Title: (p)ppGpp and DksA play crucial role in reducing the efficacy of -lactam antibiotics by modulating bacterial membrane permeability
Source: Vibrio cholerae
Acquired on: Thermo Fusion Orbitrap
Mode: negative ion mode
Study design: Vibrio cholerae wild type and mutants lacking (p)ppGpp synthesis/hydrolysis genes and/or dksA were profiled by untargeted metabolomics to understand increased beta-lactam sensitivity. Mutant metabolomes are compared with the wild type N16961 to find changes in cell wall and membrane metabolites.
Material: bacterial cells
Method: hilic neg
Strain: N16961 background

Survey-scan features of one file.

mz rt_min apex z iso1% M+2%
667.4216 1.12 1.6e6 - - -
361.2598 1.12 9.1e5 1 21 -
199.1704 1.12 4.9e5 1 14 -
239.0598 1.12 4.0e5 - - -
293.1760 1.12 3.5e5 1 18 -
642.4095 1.12 3.2e5 - - -
241.1811 1.12 2.5e5 1 14 -
267.1967 1.12 2.2e5 - - -
243.1967 1.12 1.9e5 1 16 -
402.3225 1.12 1.8e5 - - -
430.3535 1.12 1.5e5 - - -
824.4264 1.12 1.5e5 - - -
223.0285 1.12 1.3e5 - - -
491.3592 1.12 1.0e5 - - -
299.2592 1.12 9.8e4 - - -
137.0243 1.12 8.9e4 - - -
347.2440 1.12 8.2e4 - - -
197.1547 1.12 6.7e4 - - -
240.0595 1.12 6.5e4 - - -
215.1653 1.15 2.5e5 - - -
171.1390 1.15 1.7e5 - - -
439.2831 1.15 1.4e5 - - -
152.0352 1.15 9.3e4 - - -
449.3122 1.15 8.4e4 - - -
464.3309 1.15 6.7e4 - - -
165.0408 1.17 3.4e5 - - -
157.1233 1.17 2.6e5 1 8 -
151.0399 1.17 2.4e5 - - -
437.2405 1.17 1.4e5 - - -
233.0463 1.17 1.4e5 - - -
511.3043 1.17 1.0e5 - - -
213.1497 1.17 9.9e4 - - -
225.0621 1.17 9.9e4 - - -
183.1026 1.17 7.9e4 - - -
182.0458 1.17 7.6e4 - - -
267.1141 1.17 7.2e4 - - -
489.2130 1.17 6.4e4 1 27 -
483.2729 1.20 3.2e6 1 24 4
509.2886 1.20 1.8e6 1 27 4
481.2574 1.20 1.5e6 1 24 -
134.8945 1.20 4.4e5 - - -
129.0555 1.20 4.1e5 - - -
144.0453 1.20 2.6e5 1 10 -
121.0293 1.20 2.5e5 - - -
253.1448 1.20 2.1e5 - - -
136.8915 1.20 1.3e5 - - -
197.8079 1.20 1.0e5 - - -
195.8108 1.20 7.8e4 - - -
163.0763 1.20 6.9e4 - - -
455.2418 1.23 1.6e5 1 21 -
135.9208 1.23 9.1e4 - - -
108.9018 1.23 8.6e4 - - -
153.8685 1.23 6.2e4 - - -
110.8988 1.23 6.0e4 - - -
746.4981 1.26 7.4e4 1 44 -
772.5140 1.26 6.0e4 - - -
714.5082 1.29 3.0e6 1 46 9
115.0399 1.29 2.2e5 - - -
149.0607 1.29 1.1e5 - - -
260.0600 1.29 9.3e4 - - -
285.1263 1.29 8.1e4 - - -
728.5239 1.29 7.0e4 - - -
686.4771 1.32 4.1e6 1 41 -
688.4922 1.32 4.0e6 1 38 9
660.4614 1.32 1.1e6 - - -
348.2757 1.32 6.3e5 - - -
165.0556 1.32 2.2e5 - - -
211.0105 1.32 1.2e5 - - -
171.1026 1.32 1.0e5 - - -
632.4300 1.32 1.0e5 1 31 -
135.0450 1.32 8.0e4 - - -
704.4878 1.32 6.4e4 1 53 -
702.4720 1.32 6.2e4 1 37 -
452.2784 1.35 6.4e6 1 23 3
450.2630 1.35 4.8e6 1 23 -
478.2941 1.35 4.4e6 1 26 4
424.2473 1.35 8.9e5 1 21 -
422.3279 1.35 1.6e5 - - -
362.2468 1.35 1.2e5 - - -
492.3098 1.35 1.1e5 1 23 -
229.0289 1.35 1.1e5 - - -
480.3097 1.35 1.1e5 1 29 -
131.0712 1.35 1.0e5 - - -
128.0174 1.35 1.0e5 - - -
550.2557 1.35 9.0e4 1 23 -
422.2317 1.35 8.3e4 1 21 -
548.2399 1.35 7.1e4 - - -
357.1557 1.35 5.9e4 - - -
127.0399 1.38 1.1e5 1 7 -
576.2711 1.38 6.3e4 - - -
149.0276 1.41 1.8e5 - - -
243.1715 1.41 9.1e4 1 12 -
217.0031 1.41 8.9e4 1 8 -
162.8390 1.44 7.3e4 - - -
127.0011 1.44 7.2e4 - - -
142.9751 1.50 2.9e5 1 3 8
330.0976 1.50 1.8e5 - - -
87.0086 1.50 9.3e4 - - -
332.0947 1.50 6.2e4 1 12 -
354.1421 1.53 9.4e4 1 16 -
132.9463 1.53 5.9e4 - - -
147.0661 1.56 1.3e5 1 7 -
128.9594 1.56 8.2e4 - - -
116.9284 1.59 4.0e5 - - -
125.0355 1.59 2.2e5 1 6 -
118.9306 1.59 7.5e4 - - -
255.8222 1.65 1.4e5 - - -
197.8079 1.65 1.3e5 - - -
257.8193 1.65 1.3e5 - - -
195.8108 1.65 1.0e5 - - -
153.8685 1.65 8.8e4 - - -
482.5595 1.65 7.8e4 - - -
199.8050 1.65 6.9e4 - - -
134.8945 1.68 1.3e6 - - -
136.8915 1.68 4.0e5 - - -
293.0548 1.68 3.3e5 1 11 33
92.9278 1.68 2.0e5 - - -
332.6970 1.68 1.7e5 - - -
258.7644 1.68 1.5e5 - - -
94.9249 1.68 1.5e5 - - -
135.8946 1.68 1.4e5 1 4 35
334.6943 1.68 1.3e5 - - -
256.7672 1.68 1.1e5 - - -
260.7616 1.68 9.3e4 - - -
332.0592 1.68 9.0e4 1 11 -
330.6999 1.68 8.6e4 - - -
408.6269 1.68 6.8e4 - - -
132.9001 1.68 6.7e4 - - -
406.6296 1.68 6.7e4 - - -
277.0599 1.71 3.2e5 1 12 32
184.8315 1.71 1.1e5 - - -
182.8345 1.71 1.1e5 - - -
162.8422 1.71 8.4e4 - - -
194.9059 1.71 8.3e4 - - -
164.8394 1.71 8.1e4 - - -
220.9711 1.71 7.7e4 - - -
115.9205 1.71 6.2e4 - - -
108.9018 1.74 9.2e5 - - -
110.8989 1.74 6.4e5 - - -
309.0842 1.74 2.5e5 1 14 -
112.8959 1.74 1.1e5 - - -
345.0609 1.74 7.2e4 1 14 33
158.9390 1.77 8.3e4 - - -
111.0198 1.80 3.3e6 1 4 -
449.1739 1.83 7.2e4 1 35 35
166.0509 1.83 6.5e4 - - -
263.0442 1.94 8.7e4 1 10 34
478.2941 2.03 2.3e5 1 25 -
452.2785 2.09 2.7e5 1 26 -
450.2628 2.12 2.4e5 1 21 -
293.0548 2.15 8.0e4 - - -
74.9400 2.18 6.6e4 - - -
301.9828 2.18 6.4e4 - - -
695.9988 2.21 7.5e4 - - -
836.0096 2.27 1.2e5 1 82 -
838.6723 2.27 8.7e4 3 94 -
837.5073 2.27 7.5e4 - - -
838.5059 2.27 7.4e4 2 111 -
140.9757 2.30 4.2e5 - - -
142.9728 2.30 4.0e5 - - -
72.9429 2.30 3.5e5 - - -
838.0066 2.30 1.9e5 1 44 45
193.9791 2.30 1.7e5 - - -
123.9491 2.30 1.5e5 - - -
125.9462 2.30 1.5e5 - - -
144.9698 2.30 1.4e5 - - -
89.9695 2.30 1.3e5 - - -
836.6753 2.30 9.4e4 3 103 -
695.3332 2.30 8.3e4 1 21 52
462.9896 2.30 7.6e4 1 44 83
498.9909 2.30 6.5e4 - - -
409.9864 2.30 6.1e4 1 38 60
70.9459 2.33 4.1e5 - - -
195.9761 2.33 2.2e5 - - -
87.9724 2.33 1.9e5 - - -
94.9903 2.33 1.1e5 - - -
197.9732 2.33 1.0e5 - - -
694.0017 2.33 7.4e4 1 24 -
329.4829 2.33 6.9e4 - - -
328.4844 2.33 6.5e4 - - -
693.3360 2.33 6.0e4 1 21 -
80.9747 2.36 1.4e5 - - -
694.6674 2.36 9.6e4 1 13 64
82.9717 2.36 7.3e4 - - -
117.0192 2.39 3.7e5 1 4 -
116.0352 2.39 9.5e4 - - -
128.0352 2.39 7.1e4 - - -
112.9854 2.39 7.0e4 - - -
102.0195 2.39 6.9e4 - - -
75.0086 2.42 1.0e5 - - -
129.0556 2.42 8.6e4 - - -
190.0180 2.42 8.1e4 - - -
101.0243 2.45 1.2e6 1 5 -
257.0436 2.45 7.9e5 1 9 31
360.0719 2.45 3.6e5 1 12 31
115.0035 2.45 8.7e4 - - -
279.0392 2.48 1.4e7 1 10 33
171.0079 2.48 2.0e5 - - -
184.8315 2.48 7.6e4 - - -
182.8345 2.48 7.4e4 - - -
